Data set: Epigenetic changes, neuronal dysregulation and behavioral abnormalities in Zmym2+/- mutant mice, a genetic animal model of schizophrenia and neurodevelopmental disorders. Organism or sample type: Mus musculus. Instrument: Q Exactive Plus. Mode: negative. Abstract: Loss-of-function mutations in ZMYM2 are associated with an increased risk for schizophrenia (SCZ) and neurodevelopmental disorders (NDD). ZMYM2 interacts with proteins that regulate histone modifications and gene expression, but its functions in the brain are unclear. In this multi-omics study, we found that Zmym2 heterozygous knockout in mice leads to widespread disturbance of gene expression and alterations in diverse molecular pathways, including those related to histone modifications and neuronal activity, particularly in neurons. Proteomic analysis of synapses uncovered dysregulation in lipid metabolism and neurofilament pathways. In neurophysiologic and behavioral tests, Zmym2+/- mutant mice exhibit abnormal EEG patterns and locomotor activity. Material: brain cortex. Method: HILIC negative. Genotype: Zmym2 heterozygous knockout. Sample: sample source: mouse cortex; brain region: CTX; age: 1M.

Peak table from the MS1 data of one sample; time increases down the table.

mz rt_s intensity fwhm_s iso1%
152.003 212 3.0e5 4 -
76.970 213 7.8e5 6 -
145.014 213 1.2e5 8 -
79.957 213 5.2e5 1 -
95.997 213 2.6e5 4 -
206.083 213 1.6e5 3 -
245.067 213 1.3e5 6 -
250.001 213 1.1e5 2 -
246.941 213 2.2e5 4 -
310.902 213 1.1e5 8 -
208.985 214 1.1e6 2 3
189.088 214 4.6e5 4 -
115.077 214 1.8e5 5 -
136.937 214 1.3e5 4 -
74.025 214 1.2e5 2 -
209.969 214 1.2e5 3 -
94.981 214 7.9e5 8 -
217.003 214 6.8e5 29 -
190.055 214 5.8e5 4 8
171.078 214 1.4e5 4 -
158.082 214 1.1e5 6 -
103.040 214 9.0e5 2 7
118.051 214 7.4e5 2 -
99.009 214 1.2e5 3 -
126.012 214 2.7e5 2 -
407.282 214 2.1e5 24 -
123.874 214 1.9e5 2 -
271.988 214 1.5e5 3 -
148.044 214 1.1e5 4 -
599.321 215 1.0e6 4 31
94.981 215 1.0e6 1 -
76.970 215 9.4e5 2 -
169.018 215 5.8e5 4 5
74.025 215 3.2e5 1 -
106.981 215 3.2e5 2 -
95.997 215 2.7e5 7 -
206.011 215 2.1e5 6 -
233.103 215 2.8e5 4 -
174.017 215 1.9e5 4 -
83.050 215 1.2e5 4 -
418.001 215 2.4e5 3 14
182.046 215 1.5e5 5 -
95.935 215 1.4e5 4 -
142.051 215 1.3e5 4 -
96.976 215 1.1e5 8 -
128.035 216 7.0e5 2 -
375.951 216 2.2e5 4 -
453.928 216 1.3e5 3 -
94.981 217 1.2e6 4 -
133.014 217 2.0e5 4 -
105.019 217 1.5e5 5 -
165.056 217 1.3e5 4 -
619.291 217 6.4e5 4 34
228.052 217 4.2e5 5 -
188.057 217 1.8e5 4 -
597.305 217 1.2e5 4 46
125.991 217 1.5e5 4 -
97.988 217 6.1e5 8 -
126.987 218 7.7e5 4 -
130.087 218 2.6e5 23 -
119.054 218 2.0e5 5 -
74.025 218 1.4e6 3 -
125.995 218 3.5e5 4 -
571.290 218 3.0e5 4 34
176.039 218 2.0e5 6 -
173.057 218 1.1e5 3 -
163.061 218 1.1e5 4 -
86.025 218 1.1e5 2 -
117.019 218 1.1e5 3 -
114.002 218 1.0e5 3 -
112.052 218 2.6e5 1 -
147.990 219 1.3e5 4 -
127.015 219 1.3e5 9 -
374.038 219 3.6e5 4 -
145.068 219 3.4e5 2 -
72.009 219 2.3e5 6 -
501.047 219 1.8e5 4 -
145.054 220 2.1e5 2 -
128.008 220 2.0e5 3 -
181.002 220 1.3e5 1 -
93.973 220 1.1e5 3 -
125.866 220 1.1e5 3 -
499.052 220 1.1e6 3 16
80.965 220 5.1e5 5 -
73.030 220 3.2e5 14 -
81.953 220 9.0e5 6 -
251.018 220 4.7e5 3 -
624.068 220 3.9e5 4 -
749.086 220 3.0e5 3 -
123.672 220 2.7e5 3 -
137.025 220 2.1e5 6 -
174.023 220 1.2e5 3 -
196.025 220 7.1e5 5 -
136.008 220 2.3e5 3 -
93.035 220 1.6e5 6 -
396.019 221 1.4e5 3 -
81.962 221 1.2e5 6 -
228.161 221 1.6e5 7 -
80.957 221 1.8e5 6 -
147.066 222 9.8e5 3 -
193.054 222 1.6e5 4 -
292.059 222 1.3e6 5 10
73.126 222 1.8e5 6 -
98.025 222 7.8e5 6 -
133.051 222 3.2e5 8 -
396.128 222 1.6e5 4 -
82.030 222 7.1e5 4 -
86.025 222 6.1e5 5 -
124.015 223 7.1e5 6 -
142.039 223 3.4e5 4 -
190.036 223 2.4e5 4 -
130.040 223 1.8e5 2 -
80.917 223 5.7e5 3 -
78.919 223 5.0e5 3 -
72.993 223 2.2e5 8 -
521.033 223 1.6e5 8 -
187.109 223 1.3e5 8 -
131.083 223 7.5e5 6 -
99.056 223 5.4e5 5 -
97.041 223 5.3e5 4 -
227.065 223 5.1e5 5 -
107.025 223 4.2e5 5 -
447.130 223 2.3e5 3 -
286.978 223 1.8e5 3 -
310.116 223 1.6e5 3 -
114.056 223 1.4e5 5 -
96.009 223 1.0e5 5 -
163.040 223 5.5e5 4 -
183.018 223 1.5e5 4 -
73.127 223 1.4e5 3 -
129.039 224 1.1e6 6 -
375.951 224 2.5e5 3 -
215.104 224 1.3e5 5 -
115.040 224 1.3e5 4 -
460.110 224 1.0e5 2 -
309.113 224 9.5e5 4 -
130.051 224 9.1e5 3 -
181.029 224 6.5e5 4 -
418.001 224 3.6e5 3 -
273.000 224 3.4e5 8 -
97.041 224 4.4e5 2 -
564.999 224 2.6e5 2 -
174.089 224 2.2e5 7 -
148.070 224 1.2e5 4 -
145.052 224 2.8e5 3 -
167.044 224 1.3e5 3 -
485.133 225 2.9e5 5 -
319.028 225 2.0e5 3 -
257.076 225 2.9e5 3 -
205.018 225 2.8e5 2 -
123.992 225 1.0e6 4 -
203.021 225 8.5e5 3 -
189.004 225 3.0e5 4 -
154.062 225 2.1e5 3 -
208.985 225 6.2e5 3 -
230.040 225 2.5e5 3 -
92.928 226 7.9e5 1 -
145.057 226 6.8e5 2 -
252.066 226 3.7e5 4 -
183.963 226 3.2e5 5 -
108.013 226 1.2e5 3 -
181.966 226 8.8e5 6 -
292.892 226 4.8e5 3 -
293.891 226 1.2e5 2 -
182.997 226 1.2e5 4 -
117.019 226 1.1e5 2 -
310.902 226 4.9e5 2 -
270.899 226 1.3e5 2 -
233.924 227 9.8e5 2 11
286.912 227 8.3e5 2 -
234.922 227 5.7e5 2 -
268.902 227 4.2e5 2 -
288.909 227 3.5e5 2 -
246.941 227 3.4e5 2 -
209.935 227 2.6e5 2 -
173.958 227 1.7e5 3 -
287.912 227 1.6e5 2 -
376.967 227 1.2e5 1 -
145.014 227 1.1e5 6 -
210.932 227 9.6e5 6 -
155.947 227 1.3e5 4 -
89.051 227 1.2e5 3 -
332.147 227 1.1e5 3 -
92.928 227 1.1e6 1 -
89.032 227 2.2e5 2 -
170.834 227 1.9e5 9 -
152.884 227 2.1e5 7 -
219.846 227 1.7e5 2 -
257.819 227 1.3e5 2 -
217.120 227 1.1e5 5 -
94.925 228 9.9e5 2 -
119.947 228 1.9e5 5 -
380.147 228 1.8e5 5 -
255.823 228 1.3e5 4 -
126.020 228 6.4e5 1 -
466.312 228 1.3e5 3 -
201.038 228 6.7e5 4 -
163.025 228 1.8e5 3 -
318.131 228 1.3e5 5 -
232.119 228 1.2e5 4 -
72.943 228 7.0e5 2 -
267.074 228 6.7e5 5 -
164.039 228 5.2e5 5 -
254.034 228 4.7e5 6 -
154.062 228 4.3e5 5 -
115.021 228 3.4e5 4 -
270.976 228 3.4e5 4 -
89.033 228 2.9e5 2 -
165.838 228 2.8e5 5 -
148.991 228 2.6e5 5 -
163.840 228 2.3e5 5 -
249.038 228 2.3e5 6 -
135.030 228 2.1e5 5 -
250.094 228 1.9e5 6 -
74.940 228 1.6e5 4 -
154.018 228 1.5e5 2 -
244.130 228 1.5e5 3 -
283.006 228 1.3e5 3 -
155.046 228 1.3e5 4 -
269.979 228 1.2e5 5 -
97.965 228 1.1e5 3 -
229.083 228 1.1e5 3 -
425.111 228 1.0e5 3 -
155.002 228 1.0e5 3 -
222.012 229 5.4e5 4 -
89.029 229 4.4e5 3 -
321.131 229 3.6e5 4 -
205.029 229 3.0e5 2 -
299.990 229 2.7e5 2 31
88.997 229 2.6e5 4 -
89.018 229 2.4e5 3 -
135.031 229 2.3e5 7 -
280.979 229 1.8e5 2 -
300.987 229 1.6e5 4 -
172.830 229 1.6e5 3 -
201.088 229 1.5e5 7 -
203.104 229 1.5e5 4 -
71.014 229 1.3e6 5 -
197.808 229 1.3e6 6 -
241.006 229 1.5e5 2 -
114.024 229 1.0e5 4 -
313.006 229 2.8e5 4 -
503.279 229 2.2e5 7 -
171.028 229 2.2e5 5 -
381.085 229 1.6e5 13 -
327.016 229 1.3e5 4 -
266.804 229 1.3e5 4 -
166.999 229 1.3e5 4 -
304.946 229 1.1e5 4 -
223.040 229 1.1e5 3 -
160.062 229 6.9e5 4 -
247.041 229 5.0e5 6 -
253.021 229 2.8e5 4 -
325.019 229 2.6e5 5 -
268.901 229 2.0e5 2 -
164.836 229 1.7e5 5 -
194.994 229 1.6e5 4 -
247.014 229 1.3e5 8 -
228.161 229 1.1e5 3 -
94.925 230 1.2e6 3 -
70.946 230 1.1e6 5 -
195.811 230 1.0e6 6 -
128.999 230 9.1e5 6 -
130.996 230 7.1e5 5 -
293.034 230 3.9e5 2 -
116.035 230 3.6e5 4 -
293.176 230 3.3e5 6 -
150.887 230 2.1e5 9 -
319.056 230 1.9e5 5 -
268.801 230 1.9e5 4 -
146.983 230 1.7e5 5 -
143.046 230 1.6e5 4 -
463.265 230 1.2e5 7 -
525.348 230 1.1e6 4 28
225.026 230 7.0e5 6 -
223.029 230 5.9e5 6 -
162.839 230 4.5e5 6 -
227.023 230 2.3e5 7 -
135.895 230 1.4e5 1 -
160.842 230 5.2e5 5 -
128.030 230 2.2e5 2 -
88.821 230 1.3e5 5 -
115.021 230 2.1e5 2 -
546.304 230 1.8e5 3 -
317.059 230 1.3e5 6 -
586.242 230 1.1e5 3 -
423.092 230 1.1e5 4 -
334.083 231 1.1e6 6 -
526.286 231 5.7e5 4 39
582.282 231 4.7e5 3 47
487.284 231 3.9e5 7 32
531.323 231 3.7e5 4 36
464.302 231 3.6e5 4 -
344.147 231 2.7e5 4 -
96.922 231 2.2e5 5 -
129.019 231 9.6e5 2 -
134.895 231 9.0e5 6 -
461.269 231 3.0e5 7 22
350.110 231 2.4e5 5 -
305.069 231 2.3e5 6 -
201.802 231 1.8e5 6 -
161.057 231 1.7e5 4 -
132.993 231 1.6e5 2 -
144.870 231 1.6e5 4 -
142.999 231 1.5e5 5 -
146.867 231 1.5e5 7 -
339.035 231 1.3e5 6 -
108.902 231 1.3e5 7 -
210.843 231 1.3e5 8 -
529.294 231 1.2e5 6 -
513.299 231 1.1e5 4 -
504.304 231 2.6e5 3 39
278.071 231 2.5e5 3 -
254.080 231 1.8e5 4 -
460.237 231 1.1e5 3 -
131.046 232 1.1e6 2 -
72.943 232 5.7e5 2 -
136.892 232 3.0e5 6 -
145.051 232 1.7e5 3 -
584.245 232 1.7e5 4 -
465.306 232 1.3e5 4 -
470.258 232 1.0e5 7 -
174.017 232 3.6e5 3 -
217.791 232 1.3e5 4 -
110.985 232 1.3e5 5 -
260.060 232 1.2e5 4 -
185.022 232 1.0e6 3 -
231.099 232 4.8e5 3 -
292.086 232 1.7e5 3 -
281.249 232 1.3e5 17 -
212.024 232 1.1e5 5 -
94.925 232 9.7e5 3 -
331.025 232 1.4e5 2 -
296.081 232 1.0e5 2 -
190.072 232 1.0e5 4 -
199.805 233 6.3e5 6 -
130.087 233 2.5e5 9 -
190.044 233 1.8e5 4 -
444.242 233 1.3e5 8 -
322.078 233 4.7e5 3 -
101.024 233 1.7e5 4 -
219.101 233 1.3e5 5 -
89.044 233 1.3e5 6 -
321.081 233 1.1e5 2 -
113.036 233 9.8e5 7 -
95.025 233 1.9e5 7 -
400.055 233 1.7e5 2 -
325.982 233 1.2e5 2 -
345.142 233 1.1e5 2 -
114.020 233 1.1e6 6 -
204.088 233 6.2e5 5 10
100.040 233 3.4e5 5 -
152.884 233 2.2e5 2 -
72.046 233 2.1e5 4 -
96.922 233 2.0e5 2 -
99.009 233 1.9e5 6 -
203.068 233 1.5e5 3 -
270.798 233 1.1e5 7 -
419.014 233 1.0e5 5 -
123.992 234 9.2e5 2 -
168.836 234 1.4e5 9 -
124.999 234 1.0e6 1 -
73.030 234 3.0e5 9 -
233.924 234 8.6e5 2 -
286.912 234 8.6e5 2 -
292.892 234 8.5e5 1 -
310.902 234 8.3e5 2 -
234.922 234 6.2e5 2 -
97.988 234 5.1e5 1 -
246.941 234 4.7e5 2 -
288.909 234 4.3e5 1 -
268.902 234 2.9e5 1 -
370.870 234 2.5e5 1 22
311.902 234 1.9e5 1 -
300.040 234 1.6e5 5 -
287.912 234 1.4e5 1 -
201.989 234 1.3e5 2 -
364.890 234 1.2e5 2 -
96.922 234 1.2e5 1 -
346.879 234 1.1e5 1 -
312.899 234 1.1e5 2 -
119.947 234 2.7e5 2 -
293.891 234 1.7e5 2 -
121.030 234 1.3e5 23 -
143.035 234 1.0e5 7 -
99.009 235 2.7e5 1 -
208.985 235 2.0e5 8 -
185.994 235 9.1e5 3 6
129.032 235 3.9e5 4 -
229.008 235 3.2e5 2 -
302.001 235 2.4e5 3 -
124.999 235 1.3e6 1 -
97.988 235 5.5e5 2 -
361.968 235 1.1e5 2 -
379.978 235 1.1e5 2 -
123.992 236 1.3e6 4 5
279.060 236 1.1e6 3 11
131.046 236 1.4e6 2 -
124.007 236 1.3e6 2 -
73.030 236 5.2e5 2 -
